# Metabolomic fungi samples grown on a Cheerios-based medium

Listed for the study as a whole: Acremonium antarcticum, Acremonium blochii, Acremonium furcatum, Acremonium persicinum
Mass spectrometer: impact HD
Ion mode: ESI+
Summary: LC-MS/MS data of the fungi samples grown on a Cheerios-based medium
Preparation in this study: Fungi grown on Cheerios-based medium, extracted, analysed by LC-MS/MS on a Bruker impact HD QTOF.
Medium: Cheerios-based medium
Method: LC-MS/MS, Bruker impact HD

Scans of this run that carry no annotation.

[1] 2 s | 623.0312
- top (over 60%): 540.004, 623.031
- high (25 to 60%): 477.988, 558.015
- mid (5 to 25%): 269.932, 289.944, 331.950, 353.955, 393.970, 413.982, 415.974, 455.986, 475.991, 541.007

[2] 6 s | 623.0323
- top (over 60%): 540.005, 623.031
- high (25 to 60%): 477.986
- mid (5 to 25%): 268.981, 269.941, 331.952, 351.962, 393.971, 413.980, 415.971, 455.988, 475.994, 541.013, 558.014

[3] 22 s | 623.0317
- top (over 60%): 540.006, 623.032
- high (25 to 60%): 477.989, 558.018
- mid (5 to 25%): 291.934, 309.954, 331.957, 352.942, 393.967, 415.979, 455.983, 457.984, 475.992, 541.006

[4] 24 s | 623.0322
- top (over 60%): 540.006, 623.029
- high (25 to 60%): 477.990, 558.017
- mid (5 to 25%): 331.948, 351.961, 393.973, 413.978, 415.969, 455.990, 475.994, 541.010, 602.023
- low (up to 5%): 269.933

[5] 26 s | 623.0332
- top (over 60%): 540.007, 623.033
- high (25 to 60%): 477.991, 558.015
- mid (5 to 25%): 331.955, 351.957, 353.956, 393.969, 413.976, 415.975, 455.989, 475.992, 478.988, 541.003

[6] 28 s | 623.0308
- top (over 60%): 540.006, 623.031
- high (25 to 60%): 477.992, 558.020
- mid (5 to 25%): 373.962, 393.967, 413.973, 415.970, 455.988, 475.992, 541.007
- low (up to 5%): 274.931, 309.949, 331.959

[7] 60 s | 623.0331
- top (over 60%): 540.006, 623.030
- mid (5 to 25%): 287.947, 289.943, 331.954, 393.970, 413.977, 415.973, 455.985, 457.981, 475.996, 477.989, 558.020
- low (up to 5%): 290.928

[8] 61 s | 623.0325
- top (over 60%): 540.005, 623.031
- high (25 to 60%): 558.016
- mid (5 to 25%): 331.950, 353.958, 393.971, 413.980, 455.982, 475.992, 477.987, 541.009
- low (up to 5%): 287.948, 411.995, 415.969

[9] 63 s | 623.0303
- top (over 60%): 540.007, 623.033
- high (25 to 60%): 393.971, 477.990, 558.017
- mid (5 to 25%): 287.946, 289.942, 331.955, 413.976, 415.971, 455.988, 475.992, 478.976, 541.002

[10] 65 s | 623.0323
- top (over 60%): 540.005, 623.034
- high (25 to 60%): 477.990, 558.016
- mid (5 to 25%): 290.936, 331.954, 351.957, 393.975, 413.981, 455.986, 475.993, 478.993, 541.006
- low (up to 5%): 457.979

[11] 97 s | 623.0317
- top (over 60%): 540.006, 623.033
- high (25 to 60%): 477.992, 558.017
- mid (5 to 25%): 329.958, 351.960, 373.965, 393.970, 413.978, 415.969, 455.985, 457.983, 475.994, 541.005

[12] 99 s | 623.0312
- top (over 60%): 540.007, 623.032
- high (25 to 60%): 477.991
- mid (5 to 25%): 373.960, 393.970, 413.980, 455.986, 475.994, 494.003, 541.006, 558.015
- low (up to 5%): 351.962, 415.966, 478.984

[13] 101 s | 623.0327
- top (over 60%): 540.005, 623.033
- mid (5 to 25%): 269.936, 331.954, 333.945, 351.962, 393.971, 413.979, 415.974, 455.987, 476.003, 477.988, 541.004, 558.016

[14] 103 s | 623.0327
- top (over 60%): 540.005, 623.033
- high (25 to 60%): 477.993, 558.015
- mid (5 to 25%): 289.945, 331.958, 351.962, 393.971, 413.975, 415.975, 455.990, 475.996, 478.986, 541.009

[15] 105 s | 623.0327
- top (over 60%): 540.006, 623.032
- mid (5 to 25%): 289.940, 331.951, 393.968, 413.975, 415.975, 455.990, 457.986, 475.997, 477.991, 478.987, 541.008, 558.016

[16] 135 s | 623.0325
- top (over 60%): 540.005, 623.032
- high (25 to 60%): 477.985, 558.015
- mid (5 to 25%): 331.951, 351.957, 373.966, 393.969, 413.979, 415.972, 455.986, 475.995, 478.984, 541.007

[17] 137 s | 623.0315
- top (over 60%): 540.006, 623.034
- high (25 to 60%): 477.989
- mid (5 to 25%): 329.957, 351.961, 393.968, 413.982, 415.971, 455.985, 475.998, 476.994, 541.006, 558.015
- low (up to 5%): 291.936

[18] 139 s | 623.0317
- top (over 60%): 540.006, 623.030
- high (25 to 60%): 393.970, 477.992, 558.016
- mid (5 to 25%): 289.938, 331.952, 351.957, 353.956, 413.970, 415.973, 455.988, 475.988, 541.005

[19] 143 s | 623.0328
- top (over 60%): 540.007, 623.033
- mid (5 to 25%): 290.927, 331.957, 393.968, 413.980, 415.975, 455.989, 456.989, 457.987, 475.992, 477.986, 541.016, 558.020

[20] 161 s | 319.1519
- top (over 60%): 188.070, 319.153
- high (25 to 60%): 86.097, 146.059
- mid (5 to 25%): 123.044, 132.079, 144.081, 145.084, 159.092, 189.074, 193.049, 235.062, 285.073, 289.141

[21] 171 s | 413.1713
- top (over 60%): 167.033
- high (25 to 60%): 123.054, 195.028
- mid (5 to 25%): 81.069, 106.028, 121.028, 124.058, 149.059, 163.038, 193.048, 201.132, 413.172
- low (up to 5%): 177.057, 373.003

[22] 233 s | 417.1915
- top (over 60%): 259.133, 331.118
- mid (5 to 25%): 97.063, 201.090, 244.108, 260.103, 260.134, 261.111, 271.098, 285.116, 289.107, 303.125, 332.121, 386.237

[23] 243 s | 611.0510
- top (over 60%): 306.029
- high (25 to 60%): 308.027
- mid (5 to 25%): 307.032
- low (up to 5%): 309.030

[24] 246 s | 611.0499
- top (over 60%): 306.029
- high (25 to 60%): 308.026
- mid (5 to 25%): 307.033
- low (up to 5%): 123.041, 173.130, 181.085, 323.147, 367.170

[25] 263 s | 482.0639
- top (over 60%): 316.985
- high (25 to 60%): 288.990, 318.982
- mid (5 to 25%): 120.080, 173.132, 289.993, 290.988, 317.988
- low (up to 5%): 319.985, 436.059

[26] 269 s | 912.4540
- top (over 60%): 442.187, 565.278
- high (25 to 60%): 443.191
- mid (5 to 25%): 173.131, 279.147, 369.189, 374.126, 398.195, 460.198, 566.280, 567.284, 634.337, 896.458
- low (up to 5%): 563.262

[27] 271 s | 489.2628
- top (over 60%): 173.132
- high (25 to 60%): 199.111
- mid (5 to 25%): 145.100, 158.109, 171.115, 174.135, 227.107, 245.117
- low (up to 5%): 143.087, 156.093, 157.100, 184.087, 200.114, 217.121

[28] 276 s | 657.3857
- top (over 60%): 209.190, 255.196
- high (25 to 60%): 237.185
- mid (5 to 25%): 188.056, 191.179, 210.193, 238.188, 247.170, 256.199, 265.180, 275.165, 283.191, 293.174, 311.186

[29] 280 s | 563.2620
- top (over 60%): 519.273, 563.263
- high (25 to 60%): 520.274
- mid (5 to 25%): 171.116, 173.133, 199.109, 241.121, 283.130, 285.146, 303.117, 319.146, 501.258, 521.284, 545.250

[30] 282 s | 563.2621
- top (over 60%): 521.289
- high (25 to 60%): 519.274, 563.265
- mid (5 to 25%): 171.117, 173.131, 193.158, 199.112, 227.106, 241.119, 283.130, 303.120, 473.224, 503.277, 522.293
